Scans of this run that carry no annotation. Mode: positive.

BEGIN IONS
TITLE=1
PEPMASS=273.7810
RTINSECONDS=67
135.056 2
146.022 2
157.022 2
158.946 4
163.140 2
169.022 2
175.040 4
184.928 2
188.085 2
199.086 3
203.046 7
205.991 2
211.053 3
213.116 3
218.991 5
221.126 3
221.959 2
226.033 2
227.078 4
231.025 6
231.244 2
241.033 3
241.999 100
243.963 2
245.075 8
255.108 12
255.960 12
258.108 4
END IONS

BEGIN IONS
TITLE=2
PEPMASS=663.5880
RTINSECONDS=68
381.310 5
491.085 7
495.157 15
496.203 19
527.085 4
539.272 6
549.278 9
551.269 100
552.325 34
552.730 4
553.407 11
570.085 4
574.181 5
577.340 6
591.303 7
601.136 4
607.314 74
608.300 37
609.327 5
614.494 8
620.115 5
621.335 4
626.106 16
627.286 6
632.991 4
645.230 4
646.073 5
655.270 6
END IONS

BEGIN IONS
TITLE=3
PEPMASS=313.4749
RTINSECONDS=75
103.048 25
109.058 45
119.085 29
121.080 20
123.118 33
154.988 59
156.959 30
162.051 31
187.146 36
195.052 19
199.115 47
206.898 12
211.059 14
228.209 18
239.101 62
239.959 31
243.084 29
243.959 100
255.898 16
257.149 71
267.241 53
280.022 33
281.865 25
284.084 58
294.053 52
295.174 94
295.992 26
296.335 63
END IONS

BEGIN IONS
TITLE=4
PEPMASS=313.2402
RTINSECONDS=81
109.096 48
111.138 28
137.108 58
155.990 21
165.210 20
172.147 32
177.119 27
180.022 37
187.085 29
219.959 43
225.959 44
233.085 18
237.242 100
238.146 21
239.204 53
246.053 35
257.113 78
257.278 29
258.297 20
264.053 18
266.085 86
267.241 22
268.991 42
278.084 35
295.156 94
295.935 25
296.301 99
310.897 55
END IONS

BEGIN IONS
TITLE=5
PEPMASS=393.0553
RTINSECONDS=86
149.044 100
167.990 17
176.803 20
199.073 16
210.971 26
241.095 26
253.054 22
266.115 24
268.146 79
269.224 68
281.126 17
289.334 23
296.116 18
323.346 17
327.929 32
335.172 32
349.040 25
356.001 37
359.882 35
361.908 16
367.959 31
371.719 21
373.154 32
374.053 39
375.311 27
376.033 35
376.303 46
388.459 18
END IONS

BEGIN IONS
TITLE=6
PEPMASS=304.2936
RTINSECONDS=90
161.178 2
175.147 3
177.178 3
201.147 6
203.044 7
203.772 3
213.053 4
221.058 9
230.020 4
231.014 6
237.803 4
238.178 3
239.040 3
242.897 6
255.092 5
257.113 5
257.859 4
273.120 100
274.018 15
274.171 3
275.016 2
275.928 2
285.254 11
286.051 8
287.008 6
288.053 3
291.030 4
291.210 9
END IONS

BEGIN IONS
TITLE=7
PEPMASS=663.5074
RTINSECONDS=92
217.911 7
274.084 5
304.032 4
331.053 5
334.174 8
336.116 12
419.899 6
445.272 5
451.117 7
452.365 5
495.246 29
496.249 12
509.556 10
551.276 100
551.706 6
552.340 34
553.290 9
573.803 5
582.085 6
599.240 5
607.299 73
608.263 29
615.944 9
644.031 10
644.609 7
645.657 5
647.178 9
652.178 5
END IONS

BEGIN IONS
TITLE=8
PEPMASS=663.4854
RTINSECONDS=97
335.178 6
495.093 11
495.286 10
496.248 24
525.272 12
535.994 6
549.272 7
551.287 100
552.226 34
553.290 5
553.836 10
554.398 4
585.710 5
598.616 9
601.195 11
607.285 95
607.688 5
608.253 6
608.471 15
609.460 5
617.915 12
624.744 5
625.430 14
625.867 12
626.187 4
629.023 6
645.075 4
645.678 5
END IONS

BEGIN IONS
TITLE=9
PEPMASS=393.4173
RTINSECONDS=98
115.053 15
149.990 16
181.040 16
211.084 22
212.929 15
227.135 21
240.117 16
249.069 21
251.240 19
252.072 18
268.196 98
269.130 100
270.097 28
278.959 17
302.991 24
308.077 29
311.339 23
333.960 18
360.147 24
361.270 53
364.116 22
371.745 15
375.137 23
375.463 21
375.962 21
376.251 51
377.218 34
379.236 15
END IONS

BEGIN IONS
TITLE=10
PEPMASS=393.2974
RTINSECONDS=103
199.071 11
211.157 13
213.147 12
225.178 14
240.141 14
251.092 15
255.116 11
267.242 15
268.154 100
269.174 28
270.163 12
282.061 18
283.126 38
299.147 19
308.147 12
323.255 15
324.117 17
334.178 15
335.127 30
346.022 11
356.084 17
360.711 13
360.996 13
372.273 14
375.238 20
376.106 18
376.461 18
377.117 18
END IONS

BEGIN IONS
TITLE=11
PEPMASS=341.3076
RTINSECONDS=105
103.083 70
131.147 53
149.053 43
152.897 51
153.122 52
163.113 36
169.116 57
181.959 34
190.115 48
212.963 100
214.241 53
214.896 57
229.897 65
236.053 30
246.982 43
247.249 27
248.147 76
266.147 39
275.210 90
279.990 39
285.147 74
294.820 37
304.271 32
304.741 58
322.740 65
323.031 75
323.183 26
327.088 76
END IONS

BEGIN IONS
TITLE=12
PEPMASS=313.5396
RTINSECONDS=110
109.146 25
123.053 96
125.147 46
145.085 27
172.053 42
176.053 54
177.086 29
182.963 31
189.115 32
208.959 43
211.178 33
215.209 28
227.069 83
239.054 29
243.991 52
255.930 86
256.928 44
257.255 66
258.294 51
267.241 46
271.332 72
279.071 57
284.240 34
285.040 53
293.928 36
294.121 41
295.167 100
304.149 60
END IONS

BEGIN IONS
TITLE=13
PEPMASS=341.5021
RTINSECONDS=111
131.084 60
139.084 30
165.178 32
193.116 26
201.241 28
209.120 56
223.022 28
231.094 60
234.022 20
234.896 17
236.147 21
238.958 18
266.335 25
282.149 36
284.022 22
292.897 48
295.803 40
297.088 71
300.772 26
305.178 44
306.053 26
311.117 23
322.249 75
324.076 27
324.897 25
325.088 100
329.026 49
339.742 26
END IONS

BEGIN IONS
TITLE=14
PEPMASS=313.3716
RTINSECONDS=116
101.076 21
109.012 35
121.084 17
122.967 30
123.121 25
124.111 13
137.170 27
150.115 9
151.146 31
190.022 30
199.932 29
200.990 68
251.116 25
255.116 12
257.023 23
257.242 47
258.022 10
264.741 18
266.084 37
267.115 15
268.036 22
269.115 22
280.084 24
294.171 51
295.211 100
296.067 82
296.241 10
298.085 33
END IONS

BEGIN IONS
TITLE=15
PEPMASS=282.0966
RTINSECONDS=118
109.055 13
111.114 12
121.111 24
122.846 24
129.116 11
135.125 24
137.047 19
155.991 21
156.959 12
161.178 18
163.110 17
177.166 13
179.955 25
192.033 19
194.053 12
195.036 17
196.905 14
209.085 12
226.990 12
245.187 18
247.139 100
248.290 19
251.248 14
261.912 12
263.129 73
264.121 56
265.203 95
276.179 13
END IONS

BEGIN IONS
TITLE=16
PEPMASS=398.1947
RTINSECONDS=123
142.180 29
159.022 45
171.022 37
174.084 26
199.053 28
209.118 27
217.147 25
239.209 34
255.212 37
261.272 47
267.178 27
271.149 28
299.057 27
300.272 29
334.178 26
335.069 45
343.146 37
352.046 35
356.180 27
359.764 40
361.941 43
363.422 75
378.320 100
379.149 72
380.312 24
381.142 28
385.994 25
391.740 25
END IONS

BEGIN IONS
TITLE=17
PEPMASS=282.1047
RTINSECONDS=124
112.053 10
122.096 12
133.053 11
135.091 7
149.057 8
151.178 28
161.053 13
164.147 8
179.918 11
191.117 14
193.126 18
201.209 8
207.982 22
212.241 9
217.053 22
218.959 6
222.963 8
225.110 11
237.928 8
244.053 10
247.202 61
248.034 15
260.084 11
262.063 16
263.198 27
263.966 8
264.151 19
265.201 100
END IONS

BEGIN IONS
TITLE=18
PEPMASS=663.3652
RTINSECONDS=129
236.084 6
335.035 5
495.107 10
495.358 7
496.295 32
503.897 5
549.259 18
550.647 5
551.206 86
551.442 6
552.247 35
553.303 7
566.158 6
571.147 4
588.212 4
594.315 21
599.402 5
600.911 5
607.271 100
607.506 6
608.330 44
616.680 7
617.928 8
626.985 11
632.013 6
636.867 7
643.857 12
645.143 15
END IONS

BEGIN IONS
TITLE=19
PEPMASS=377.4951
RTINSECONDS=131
144.011 20
155.082 23
159.050 24
171.092 36
171.959 16
181.033 23
194.772 17
195.988 36
197.144 39
204.991 15
207.053 15
223.074 22
231.053 14
237.147 23
250.209 15
251.130 100
252.146 56
253.054 14
291.203 19
307.053 20
315.959 17
335.057 35
357.273 15
359.117 28
359.294 17
361.157 49
361.374 18
374.247 15
END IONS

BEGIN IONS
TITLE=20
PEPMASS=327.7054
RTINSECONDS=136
111.147 32
113.084 24
149.178 21
183.178 66
194.053 38
195.116 16
199.011 56
219.022 18
220.991 25
228.116 69
231.000 59
237.142 80
241.053 30
246.286 70
271.053 44
281.183 20
283.334 26
283.905 21
287.241 94
291.022 27
293.272 17
295.097 23
308.020 100
308.281 37
309.181 29
311.234 67
311.370 17
313.036 35
END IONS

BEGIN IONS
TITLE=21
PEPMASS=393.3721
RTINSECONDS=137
134.173 22
137.147 27
249.078 29
251.132 35
255.209 27
266.053 36
267.200 99
268.180 100
269.165 58
285.336 27
291.178 26
305.240 18
307.035 37
313.178 28
323.160 28
324.178 30
332.397 40
335.220 37
345.116 27
356.898 43
364.023 32
365.084 25
371.245 25
375.171 41
376.254 65
376.968 19
377.295 25
382.959 22
END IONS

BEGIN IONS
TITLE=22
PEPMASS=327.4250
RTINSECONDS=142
125.115 16
129.084 22
147.053 21
154.018 20
155.053 100
167.959 52
168.159 19
188.116 65
223.021 18
227.210 65
230.084 17
231.147 12
232.990 32
237.178 45
271.196 84
278.085 51
280.005 62
280.278 54
283.901 63
295.205 75
296.334 22
306.035 19
308.944 28
309.336 25
311.080 65
311.259 42
325.678 33
END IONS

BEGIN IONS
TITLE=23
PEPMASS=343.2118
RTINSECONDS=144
115.084 41
133.115 41
145.112 60
151.990 64
153.039 68
187.085 39
201.084 49
231.110 96
232.125 53
235.084 57
247.959 35
278.237 37
282.210 77
283.209 48
285.326 100
286.241 47
297.215 69
307.209 35
310.178 41
311.020 36
311.182 45
314.334 62
315.272 60
321.010 42
325.106 75
326.182 40
327.129 41
340.897 58
END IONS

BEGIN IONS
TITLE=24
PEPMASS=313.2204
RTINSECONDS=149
101.084 31
111.084 22
121.116 27
123.051 11
124.052 11
133.178 12
135.178 24
137.052 20
139.032 52
151.170 37
171.053 18
175.116 12
177.145 20
184.991 25
212.272 19
220.208 11
229.990 27
234.053 11
239.021 35
255.115 11
255.936 22
256.089 19
257.167 100
268.928 37
269.216 20
293.114 10
294.208 20
295.037 36
END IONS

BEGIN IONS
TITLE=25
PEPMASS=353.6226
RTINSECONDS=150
135.115 12
153.084 14
157.027 22
188.977 21
202.147 19
208.023 13
212.053 11
214.932 32
230.897 12
240.807 16
243.022 16
245.116 16
248.019 35
265.079 44
268.053 12
268.844 17
285.007 22
287.020 29
306.928 20
315.933 10
316.150 26
316.834 16
317.044 21
322.084 13
334.090 44
334.982 100
335.985 23
337.101 13
END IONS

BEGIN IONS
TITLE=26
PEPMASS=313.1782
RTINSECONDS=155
103.081 15
123.066 59
152.991 26
177.114 10
190.990 47
207.049 12
219.207 32
227.063 30
228.084 7
228.287 31
239.209 21
243.959 16
251.990 14
253.024 17
257.262 51
261.240 9
267.148 22
267.329 9
269.209 26
279.239 9
280.052 16
285.147 13
292.085 18
293.064 32
293.896 12
295.243 100
296.022 34
297.156 42
END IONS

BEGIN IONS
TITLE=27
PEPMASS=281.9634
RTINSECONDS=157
111.147 46
121.057 20
123.031 17
125.106 18
135.146 40
152.115 12
157.022 14
161.106 26
163.149 44
165.107 32
173.178 13
177.147 15
179.054 62
179.918 100
201.994 25
204.055 17
208.174 23
209.165 13
231.991 20
233.100 13
246.022 14
247.192 68
259.959 21
262.062 18
263.055 80
263.283 20
264.188 65
265.228 88
END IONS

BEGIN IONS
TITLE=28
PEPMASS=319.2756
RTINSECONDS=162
134.084 7
134.990 7
165.100 39
175.040 9
188.991 11
197.959 9
218.897 7
226.914 7
231.115 9
240.116 7
243.928 8
249.116 19
253.053 15
260.176 8
263.115 10
269.960 23
271.050 64
271.984 100
274.019 32
285.991 7
287.078 23
290.053 29
291.053 11
299.276 29
300.044 22
301.113 22
301.373 17
301.973 51
END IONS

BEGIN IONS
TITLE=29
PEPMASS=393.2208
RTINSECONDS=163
134.147 15
144.991 18
148.991 20
159.116 17
184.959 21
195.105 19
200.116 15
225.147 16
247.142 22
265.237 17
268.097 100
269.195 51
270.116 15
281.140 17
293.260 27
307.085 28
309.149 27
319.898 26
335.205 27
336.989 44
348.069 19
359.877 16
374.012 48
374.844 32
375.217 22
376.110 53
376.389 34
376.974 48
END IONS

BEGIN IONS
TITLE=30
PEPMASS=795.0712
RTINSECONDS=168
451.080 2
461.068 2
474.105 2
478.050 4
479.073 3
487.041 3
488.070 2
491.080 2
502.073 7
503.083 4
505.053 3
519.010 3
520.079 8
530.018 21
531.004 4
546.093 9
547.185 3
548.037 100
548.446 2
549.013 18
567.042 2
567.499 2
568.233 3
568.730 2
569.644 2
612.027 2
632.480 4
632.838 2
END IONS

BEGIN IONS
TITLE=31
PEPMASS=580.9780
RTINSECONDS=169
272.046 11
302.024 100
303.067 16
333.075 1
335.026 1
549.004 2
END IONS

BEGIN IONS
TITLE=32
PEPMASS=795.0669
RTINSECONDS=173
450.968 2
461.025 3
474.044 2
477.081 2
478.022 3
478.993 3
487.047 2
488.042 2
492.006 2
502.104 5
503.053 2
505.023 3
507.071 2
518.951 3
520.027 10
521.030 2
529.998 15
530.981 3
546.055 6
547.045 3
547.994 100
548.996 21
567.702 2
568.290 2
568.828 2
570.236 2
572.293 2
632.765 4
END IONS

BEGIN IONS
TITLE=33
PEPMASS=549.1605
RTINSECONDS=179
303.063 3
410.980 3
412.975 3
421.104 4
437.064 4
438.064 48
439.037 100
440.042 25
441.023 4
450.992 5
462.055 3
474.572 3
476.051 3
478.040 6
488.046 3
501.948 3
503.102 5
503.996 3
505.001 10
505.986 4
507.003 3
519.988 7
521.025 17
521.948 4
529.997 14
530.988 36
531.971 19
533.043 3
END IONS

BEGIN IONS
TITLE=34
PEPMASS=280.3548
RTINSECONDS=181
133.110 9
135.102 10
151.090 10
159.089 22
161.060 27
163.089 22
169.061 7
176.129 16
177.051 38
178.033 16
179.075 25
186.058 15
187.070 69
188.043 8
191.013 8
192.042 12
202.089 51
203.064 11
204.055 10
205.044 51
206.044 7
208.068 100
209.057 12
220.072 19
231.054 8
248.012 24
249.081 10
262.079 13
END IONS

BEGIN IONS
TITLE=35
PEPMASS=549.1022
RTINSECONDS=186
269.034 15
270.080 5
410.989 5
411.952 4
413.121 10
420.090 5
436.866 4
438.040 63
439.031 100
440.072 14
440.925 7
452.158 5
454.749 4
474.078 7
487.058 6
502.069 4
503.043 10
504.017 13
504.969 12
506.017 6
506.242 4
507.019 5
512.998 4
521.014 16
530.037 10
531.041 46
531.991 18
533.056 7
END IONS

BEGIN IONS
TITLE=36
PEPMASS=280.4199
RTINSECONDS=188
123.087 11
135.015 12
141.112 12
151.078 11
158.091 15
159.107 31
161.001 35
162.047 9
163.029 29
165.055 9
175.962 14
177.024 28
178.049 22
179.052 36
180.083 9
187.050 94
190.006 8
191.046 21
192.041 10
202.033 66
205.041 65
208.019 100
209.093 8
220.042 26
231.040 15
248.068 28
249.039 23
262.094 16
END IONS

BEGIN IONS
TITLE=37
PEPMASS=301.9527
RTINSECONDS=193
107.114 4
127.083 4
164.833 4
169.099 9
185.022 6
198.115 7
203.022 17
219.959 10
226.990 18
231.147 7
238.958 3
240.959 12
245.116 7
254.041 15
255.106 17
259.020 5
264.303 9
266.241 11
271.115 11
272.134 48
273.022 6
281.925 14
282.121 17
283.064 100
284.290 34
285.089 19
286.928 13
297.960 7
END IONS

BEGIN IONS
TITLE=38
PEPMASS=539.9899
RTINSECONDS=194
277.772 32
306.084 27
318.052 55
376.804 69
378.099 36
383.865 25
416.178 64
423.116 47
448.022 40
463.147 28
464.106 57
473.023 24
479.084 44
481.505 25
496.094 32
497.147 24
501.297 71
503.938 45
507.793 26
511.084 26
514.616 100
519.357 40
520.980 62
521.866 34
522.089 27
523.049 51
523.426 84
531.053 41
END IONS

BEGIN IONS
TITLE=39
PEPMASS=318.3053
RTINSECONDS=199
177.084 19
187.084 15
199.073 14
204.147 12
212.952 13
214.964 12
223.178 14
227.118 14
231.022 14
235.085 12
240.116 16
244.072 24
251.116 13
257.111 18
259.129 11
267.928 14
269.032 23
270.013 100
274.008 13
275.026 12
284.928 20
287.042 30
289.144 20
299.046 62
299.972 15
300.163 28
300.990 13
301.786 14
END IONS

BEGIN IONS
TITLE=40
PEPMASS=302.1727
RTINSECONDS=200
143.959 4
159.116 3
161.053 2
173.053 4
183.024 3
199.042 6
199.992 8
200.947 2
215.066 9
226.996 10
227.981 6
241.984 6
242.255 2
243.052 4
253.044 2
256.027 6
256.990 3
265.172 7
270.993 68
272.044 100
273.061 8
281.932 2
283.076 18
284.137 13
284.998 5
285.275 3
293.022 3
293.309 2
END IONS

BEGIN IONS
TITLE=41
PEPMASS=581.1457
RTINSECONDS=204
198.975 2
200.952 1
213.011 2
226.965 2
236.022 2
242.053 1
253.994 6
255.035 2
270.025 4
271.005 7
272.051 23
273.016 2
301.062 1
302.037 100
303.055 15
313.954 1
322.373 2
345.803 2
349.863 1
547.999 1
END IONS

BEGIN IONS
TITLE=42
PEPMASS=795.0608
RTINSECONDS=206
450.951 3
459.019 3
474.018 5
477.091 4
478.025 3
478.986 4
484.177 2
492.131 2
502.035 12
505.012 4
520.084 12
528.010 3
530.007 25
531.018 6
546.027 11
547.053 4
547.994 100
549.001 31
567.468 7
567.758 2
568.572 3
568.910 3
569.449 5
569.775 3
572.157 3
575.725 2
632.702 4
633.030 3
END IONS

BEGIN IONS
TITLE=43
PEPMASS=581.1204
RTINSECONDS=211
198.022 2
198.989 4
199.897 2
210.019 2
212.973 2
213.948 1
227.087 1
228.006 5
253.982 15
255.865 1
269.147 1
269.999 4
271.045 18
272.024 41
273.048 6
300.952 2
301.184 2
301.310 1
302.044 100
302.977 9
303.134 1
311.774 1
313.841 1
348.305 1
489.022 1
531.881 2
552.128 1
559.429 2
END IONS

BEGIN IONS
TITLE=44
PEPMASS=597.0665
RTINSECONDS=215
182.115 2
260.048 3
275.130 2
287.954 3
289.026 2
301.036 4
302.054 24
303.145 21
317.095 24
318.053 100
319.054 43
351.091 2
362.104 2
375.961 2
388.149 2
483.116 2
484.962 2
501.897 2
506.032 2
507.005 2
532.522 2
533.990 3
544.046 6
560.891 3
570.509 2
578.072 9
579.124 6
579.981 6
END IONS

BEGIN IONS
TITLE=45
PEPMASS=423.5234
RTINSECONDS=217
221.097 12
239.000 12
267.222 15
269.116 13
289.804 12
291.147 14
298.991 13
302.053 12
308.772 11
310.136 19
334.998 14
336.397 11
345.038 11
357.869 29
368.336 12
381.087 14
383.758 20
387.213 47
388.082 31
388.280 21
389.954 11
392.102 18
397.189 22
404.111 57
405.131 100
405.395 11
406.139 47
407.456 17
END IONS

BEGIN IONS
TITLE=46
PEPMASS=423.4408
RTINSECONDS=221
229.022 16
242.115 11
260.959 13
265.163 17
278.061 13
289.022 11
303.990 13
330.067 12
336.090 13
350.990 21
351.991 16
354.303 12
358.022 14
361.178 12
372.991 11
378.461 19
379.134 100
380.292 17
382.178 12
385.897 13
387.046 12
390.010 20
396.071 22
401.062 14
403.923 38
404.298 14
405.182 85
406.018 35
END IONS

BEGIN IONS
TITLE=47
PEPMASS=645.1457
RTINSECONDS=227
271.004 3
272.015 3
275.968 2
302.053 17
333.191 1
334.087 100
335.104 15
350.074 1
496.272 1
522.019 1
574.227 1
589.370 1
597.334 1
600.909 2
601.877 1
626.074 1
END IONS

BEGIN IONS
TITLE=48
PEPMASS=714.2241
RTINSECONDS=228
284.958 4
302.055 17
334.074 100
335.081 4
372.209 4
385.360 6
403.140 30
404.044 9
434.939 4
449.112 5
451.069 10
453.233 5
506.833 4
585.637 4
600.872 5
631.929 4
634.900 4
635.749 6
638.731 4
651.900 4
667.950 4
668.843 12
670.729 5
676.119 4
678.802 14
695.062 4
695.220 4
695.892 5
END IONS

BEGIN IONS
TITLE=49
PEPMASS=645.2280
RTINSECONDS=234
254.035 8
270.962 12
272.000 10
284.963 55
286.099 14
302.044 23
333.079 46
334.045 100
335.009 24
353.080 7
380.876 9
383.089 15
459.459 7
531.069 8
571.918 6
579.970 7
599.073 8
600.881 34
601.788 12
608.004 19
608.294 7
608.898 10
621.367 7
625.907 10
627.049 12
628.131 12
629.148 7
643.140 8
END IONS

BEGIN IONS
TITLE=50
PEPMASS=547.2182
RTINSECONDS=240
167.053 4
257.006 7
269.148 7
284.991 100
286.124 7
323.178 6
331.152 10
331.991 5
357.023 8
415.027 6
428.009 7
439.002 5
443.084 5
472.174 5
475.125 6
483.147 33
484.049 10
485.117 7
487.178 5
500.057 5
502.033 16
503.962 7
513.156 5
521.933 7
527.945 10
528.275 11
529.152 10
530.189 8
END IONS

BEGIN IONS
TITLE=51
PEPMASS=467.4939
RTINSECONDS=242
157.067 58
219.084 51
255.274 32
290.928 33
294.998 30
301.984 53
317.077 100
333.156 62
334.029 64
335.268 36
341.115 33
359.180 35
366.811 49
368.991 28
381.843 47
385.960 37
391.179 27
392.304 36
411.090 31
421.028 33
431.147 45
434.836 36
437.061 74
447.831 42
448.100 74
449.105 40
451.128 66
453.490 31
END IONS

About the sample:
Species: Fungi
Instrument: amaZon X
Preparation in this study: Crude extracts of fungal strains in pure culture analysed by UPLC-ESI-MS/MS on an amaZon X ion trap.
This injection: setting: root endosphere isolate; method: UPLC-ESI-MS/MS, amaZon X; material: crude extract of pure fungal culture
Project: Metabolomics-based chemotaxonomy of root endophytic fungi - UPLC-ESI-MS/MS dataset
